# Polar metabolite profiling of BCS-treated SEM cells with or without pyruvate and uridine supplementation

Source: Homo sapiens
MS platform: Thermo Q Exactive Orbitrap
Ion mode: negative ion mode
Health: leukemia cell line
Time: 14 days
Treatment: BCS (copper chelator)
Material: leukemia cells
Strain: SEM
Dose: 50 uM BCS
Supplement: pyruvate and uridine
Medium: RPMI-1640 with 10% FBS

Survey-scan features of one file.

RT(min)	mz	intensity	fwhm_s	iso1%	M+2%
6.08	115.004	4.8e5	24	-	-
6.08	231.982	3.7e5	4	-	-
6.08	154.963	3.5e5	4	-	-
6.08	127.004	3.2e5	19	-	-
6.08	321.985	3.1e5	4	-	-
6.08	794.938	2.9e5	6	-	-
6.08	108.003	2.8e5	19	-	-
6.08	242.982	2.8e5	5	-	-
6.08	84.332	1.9e5	6	-	-
6.08	88.988	1.9e5	30	-	-
6.08	112.004	1.4e5	6	-	-
6.08	626.954	1.3e5	6	-	-
6.08	200.986	1.0e5	6	-	-
6.08	119.035	9.7e4	9	-	-
6.10	165.041	1.3e6	42	-	-
6.10	408.046	4.3e5	27	-	-
6.10	148.033	2.9e5	33	-	-
6.10	130.014	2.9e5	39	-	-
6.10	113.991	2.2e5	18	-	-
6.10	422.003	1.7e5	28	-	-
6.10	287.005	9.4e4	15	-	-
6.10	232.007	8.8e4	3	-	-
6.10	517.213	6.3e4	13	-	-
6.10	558.024	5.8e4	13	-	-
6.12	363.030	1.3e5	16	-	-
6.13	144.002	4.0e5	18	-	-
6.13	780.952	3.4e5	45	-	-
6.13	527.043	2.2e5	26	-	-
6.13	228.993	2.2e5	16	-	-
6.13	118.014	2.0e5	25	-	-
6.13	321.046	1.9e5	22	-	-
6.13	509.033	1.8e5	16	-	-
6.13	159.066	9.9e4	10	-	-
6.13	169.016	6.6e4	6	-	-
6.15	427.054	2.5e5	19	-	-
6.15	599.019	1.6e5	6	-	-
6.15	407.028	1.4e5	20	-	-
6.15	362.946	1.3e5	18	-	-
6.15	564.021	1.2e5	30	-	-
6.15	405.048	7.6e4	22	-	-
